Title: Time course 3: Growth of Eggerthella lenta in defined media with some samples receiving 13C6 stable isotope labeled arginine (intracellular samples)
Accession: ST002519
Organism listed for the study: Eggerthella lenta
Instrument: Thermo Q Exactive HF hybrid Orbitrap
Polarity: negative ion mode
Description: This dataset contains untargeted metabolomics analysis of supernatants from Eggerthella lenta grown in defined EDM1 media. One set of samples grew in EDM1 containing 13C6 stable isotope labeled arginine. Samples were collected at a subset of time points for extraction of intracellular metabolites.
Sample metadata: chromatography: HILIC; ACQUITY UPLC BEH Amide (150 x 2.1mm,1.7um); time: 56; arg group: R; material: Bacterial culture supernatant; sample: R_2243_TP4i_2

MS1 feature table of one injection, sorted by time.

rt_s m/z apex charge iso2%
171 223.0219 1.4e4 - -
171 206.0178 1.4e4 - -
171 204.9427 1.4e4 - -
171 184.9932 1.2e4 - -
171 138.9877 4.7e4 - -
171 107.0130 3.8e4 - -
171 201.9834 2.3e4 - -
171 195.0115 2.2e4 - -
171 60.0138 1.7e4 - -
172 61.0102 8.2e4 - -
172 161.0072 2.4e4 - -
173 150.0235 1.7e4 - -
173 192.9329 1.6e4 - -
173 136.8946 1.5e4 - -
174 228.8841 1.3e4 - -
174 309.8579 1.2e4 - -
175 146.9711 1.8e4 - -
176 91.0204 4.5e4 - -
176 112.9647 2.4e4 - -
176 190.8823 1.7e4 - -
177 190.9181 1.3e4 - -
177 112.9809 1.2e4 - -
177 231.8660 1.5e4 - -
178 112.9899 3.4e4 - -
178 263.8527 2.9e4 - -
178 91.0079 2.0e4 - -
180 273.0732 1.4e4 - -
180 299.8293 1.4e4 - -
180 264.9476 1.3e4 - -
180 136.9914 1.3e4 - -
180 115.0401 4.8e4 - -
182 212.0873 1.2e4 - -
183 190.0545 1.5e5 - -
185 111.0201 1.3e5 1 -
186 91.0004 1.9e4 - -
186 91.0001 1.6e4 - -
187 140.9861 5.0e4 - -
187 190.8825 1.6e4 - -
189 174.0596 3.3e4 - -
189 212.0212 1.6e4 - -
189 301.8264 1.2e4 - -
190 191.0569 1.9e4 - -
191 91.0194 5.0e4 - -
191 146.9715 1.5e4 - -
192 200.0753 2.2e4 - -
193 68.9958 2.0e5 - -
193 89.0053 1.6e5 - -
193 212.0872 1.3e4 - -
193 117.0000 1.3e4 - -
193 190.9388 1.2e4 - -
193 140.9862 5.9e4 - -
196 133.0122 5.0e4 - -
197 132.0158 2.6e4 - -
197 277.9066 1.4e4 - -
198 143.0350 1.5e4 - -
199 168.0667 1.7e4 - -
199 231.9183 1.2e4 - -
200 112.9635 3.4e4 - -
200 173.0401 2.2e4 - -
200 212.1293 1.9e4 - -
200 146.9058 1.6e4 - -
200 119.9076 1.4e4 - -
200 102.9337 1.3e4 - -
201 231.8684 1.5e4 - -
202 171.0431 5.5e4 - -
202 249.0595 1.4e4 - -
202 198.0621 1.7e4 - -
203 146.9414 1.4e4 - -
204 190.9761 2.5e4 - -
205 68.9958 2.0e5 - -
205 137.0357 1.4e5 - -
205 130.0510 9.3e4 - -
205 163.8975 4.6e4 - -
205 223.9085 1.7e4 - -
205 146.9705 1.7e4 - -
205 231.9958 1.6e4 - -
205 165.0014 1.4e4 - -
205 270.9430 1.3e4 - -
205 118.9268 1.3e4 - -
205 214.9369 1.2e4 - -
205 133.0507 5.4e4 - -
205 316.9096 2.8e4 - -
205 93.0459 2.2e4 - -
205 192.9330 1.6e4 - -
206 134.8947 3.7e4 - -
209 112.9888 3.0e4 - -
209 212.0872 1.3e4 - -
210 140.9861 5.2e4 - -
212 68.9958 2.0e5 - -
212 212.0175 2.4e4 - -
212 165.8947 1.7e4 - -
212 192.9110 1.6e4 - -
212 146.9071 1.4e4 - -
212 214.8243 1.3e4 - -
212 146.9718 1.5e4 - -
212 231.9993 1.4e4 - -
212 190.9179 1.2e4 - -
213 112.9641 3.3e4 - -
213 119.9470 2.8e4 - -
213 221.8748 1.5e4 - -
213 214.8216 1.4e4 - -
214 89.0245 1.4e5 - -
214 231.8654 1.5e4 - -
215 205.8399 3.8e4 - -
215 177.9032 2.2e4 - -
215 192.9003 1.3e4 - -
215 213.8794 1.8e4 - -
215 248.8874 1.3e4 - -
217 169.0508 3.2e4 - -
217 190.9389 1.2e4 - -
218 130.0510 9.6e4 - -
218 61.9796 3.8e4 - -
218 190.8814 2.1e4 - -
219 221.9030 2.7e4 - -
219 212.0205 2.0e4 - -
219 231.0512 2.0e4 - -
219 182.9887 1.6e4 - -
219 112.9810 1.5e4 - -
219 118.9268 1.4e4 - -
219 91.0202 5.1e4 - -
219 309.8597 1.4e4 - -
221 229.0389 1.8e4 - -
221 194.8558 1.5e4 - -
222 128.0102 2.0e4 - -
222 117.0436 3.4e4 - -
222 113.0085 2.9e4 - -
222 297.8695 2.6e4 - -
224 233.9358 7.0e4 - -
224 279.8579 3.8e4 - -
224 277.8611 3.6e4 - -
224 199.9420 3.1e4 - -
224 172.9543 2.3e4 - -
224 114.0197 1.7e4 - -
224 364.8742 1.4e4 - -
225 216.9443 1.3e5 - -
225 73.0296 1.1e5 - -
225 99.0089 8.0e4 - -
225 201.9971 5.9e4 - -
225 257.9477 4.5e4 - -
225 241.8847 3.6e4 - -
225 298.9306 2.6e4 - -
225 174.9780 2.1e4 - -
225 288.9656 1.9e4 - -
225 181.0508 1.9e4 - -
225 231.8655 1.4e4 - -
225 379.8656 1.3e4 - -
225 161.0264 2.3e4 - -
225 284.9319 1.7e4 - -
225 161.9137 1.6e4 - -
226 117.0421 5.7e4 - -
226 117.0242 3.1e4 - -
226 185.0069 2.9e4 - -
226 243.8815 2.7e4 - -
226 235.9197 2.5e4 - -
226 218.9446 2.3e4 - -
226 296.9301 2.2e4 - -
226 245.9476 2.1e4 - -
226 257.0281 1.8e4 - -
226 269.9113 1.8e4 - -
226 261.9420 1.7e4 - -
226 201.9063 1.2e4 - -
227 259.8164 8.5e4 - -
227 206.9155 7.5e4 - -
227 173.0932 5.6e4 - -
227 282.8414 3.6e4 - -
227 99.0453 3.0e4 - -
227 284.8384 2.6e4 - -
227 208.9123 2.4e4 - -
227 212.1298 2.1e4 - -
227 253.8271 2.0e4 - -
227 311.9247 1.5e4 - -
228 197.8081 8.3e4 - -
228 165.0226 3.9e4 - -
228 199.8052 3.4e4 - -
228 222.8301 2.7e4 - -
228 236.0890 1.5e4 - -
228 237.9306 1.4e4 - -
228 153.8687 1.4e4 - -
228 301.8958 1.4e4 - -
228 357.8807 1.3e4 - -
228 143.0351 1.4e5 1 -
228 116.9973 3.4e4 - -
228 66.0098 2.2e4 - -
228 172.9471 1.5e4 - -
228 301.8635 1.3e4 - -
231 293.1762 4.7e4 - -
231 176.0388 4.4e4 - -
231 190.9776 2.0e4 - -
231 146.9715 1.5e4 - -
231 112.9809 1.4e4 - -
231 214.9374 1.2e4 - -
232 265.1481 2.3e4 - -
232 162.9400 1.4e4 - -
233 85.9997 9.5e4 - -
233 317.8306 5.4e4 1 -
233 157.0120 3.1e4 - -
233 167.8368 2.1e4 - -
233 117.9191 1.9e4 - -
233 231.9953 1.8e4 - -
234 115.0209 4.3e4 - -
